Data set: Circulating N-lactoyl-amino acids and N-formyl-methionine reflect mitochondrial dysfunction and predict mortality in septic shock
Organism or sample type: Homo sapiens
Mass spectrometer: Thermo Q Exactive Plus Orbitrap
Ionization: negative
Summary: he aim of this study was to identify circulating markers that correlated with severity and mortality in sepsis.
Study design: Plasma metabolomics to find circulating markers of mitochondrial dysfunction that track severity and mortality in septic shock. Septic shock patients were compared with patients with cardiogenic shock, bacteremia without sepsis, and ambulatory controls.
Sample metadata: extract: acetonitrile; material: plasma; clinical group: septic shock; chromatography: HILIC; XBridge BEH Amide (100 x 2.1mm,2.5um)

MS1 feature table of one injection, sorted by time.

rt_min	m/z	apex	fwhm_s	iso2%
5.41	221.025	9.7e4	5	-
5.41	448.847	6.2e4	8	-
5.41	254.891	5.4e4	7	-
5.42	200.033	8.8e5	5	-
5.42	343.074	7.8e5	6	-
5.42	337.054	6.2e5	5	-
5.42	187.001	4.8e5	14	-
5.42	157.059	3.6e5	7	-
5.42	190.011	3.3e5	14	-
5.42	233.007	2.1e5	6	-
5.42	277.033	2.1e5	5	-
5.42	441.051	1.8e5	8	-
5.42	435.031	1.6e5	8	-
5.42	172.001	1.5e5	15	-
5.42	283.053	1.5e5	6	-
5.42	168.991	1.4e5	6	-
5.42	217.012	1.3e5	8	-
5.42	212.033	9.9e4	6	-
5.42	139.000	9.2e4	19	-
5.42	215.015	8.2e4	5	-
5.42	546.824	5.5e4	6	-
5.44	101.061	9.2e5	13	-
5.44	434.948	5.4e5	7	-
5.44	97.977	4.8e5	6	-
5.44	238.994	4.4e5	13	-
5.44	157.012	3.9e5	7	-
5.44	630.902	1.6e5	5	-
5.44	201.017	1.6e5	10	-
5.44	340.927	1.4e5	10	-
5.44	254.981	1.3e5	6	-
5.44	214.049	1.3e5	6	-
5.44	338.969	1.1e5	10	-
5.44	411.913	1.1e5	10	-
5.44	436.946	1.0e5	6	-
5.44	314.930	9.5e4	12	-
5.44	438.904	9.4e4	8	-
5.44	489.873	8.1e4	9	-
5.46	452.901	7.0e5	13	36
5.46	490.857	6.5e5	15	33
5.46	336.971	6.4e5	12	-
5.46	394.878	3.4e5	16	-
5.46	237.952	3.4e5	12	-
5.46	552.896	2.7e5	8	-
5.46	882.764	2.5e5	7	-
5.46	436.906	2.3e5	9	-
5.46	532.925	2.3e5	6	-
5.46	531.883	1.8e5	8	-
5.46	240.952	1.8e5	13	-
5.46	884.762	1.6e5	8	-
5.46	844.828	1.2e5	7	-
5.46	258.964	1.1e5	10	-
5.46	644.800	1.1e5	7	-
5.46	171.006	1.1e5	13	-
5.46	105.047	1.1e5	13	-
5.46	267.090	9.5e4	15	-
5.46	122.025	6.7e4	14	-
5.48	588.834	8.5e5	10	33
5.48	744.852	6.4e5	7	71
5.48	550.877	6.2e5	12	32
5.48	356.940	5.5e5	9	-
5.48	784.787	5.0e5	10	80
5.48	256.947	3.9e5	16	-
5.48	338.929	3.8e5	12	-
5.48	354.924	3.7e5	10	-
5.48	604.865	3.6e5	12	44
5.48	143.970	2.3e5	13	-
5.48	842.829	2.3e5	7	-
5.48	650.852	1.8e5	12	-
5.48	139.994	1.6e5	17	-
5.48	293.919	1.3e5	13	-
5.48	356.922	1.2e5	12	-
5.48	980.741	1.1e5	8	-
5.48	690.808	1.1e5	10	-
5.48	155.923	1.0e5	10	-
5.48	328.900	7.8e4	5	-
5.48	114.983	7.6e4	5	-
5.48	141.967	4.6e4	6	-
5.50	454.919	4.5e5	10	-
5.50	108.013	4.5e5	5	-
5.50	132.946	4.2e5	13	-
5.50	205.989	4.2e5	5	-
5.50	433.906	4.1e5	9	-
5.50	648.853	4.1e5	9	-
5.50	116.978	2.9e5	19	-
5.50	214.955	2.1e5	14	-
5.50	650.875	1.6e5	7	-
5.50	412.907	1.5e5	9	-
5.50	435.904	1.3e5	7	-
5.50	134.944	1.2e5	15	-
5.50	158.070	1.2e5	10	-
5.50	391.896	1.2e5	15	-
5.50	510.885	1.1e5	12	-
5.50	982.735	9.2e4	8	-
5.50	258.945	5.8e4	16	-
5.52	228.028	7.2e5	6	-
5.52	97.977	5.2e5	8	-
5.52	156.978	3.1e5	14	-
5.52	187.109	2.7e5	5	-
5.52	157.005	2.4e5	13	-
5.52	158.982	2.0e5	12	-
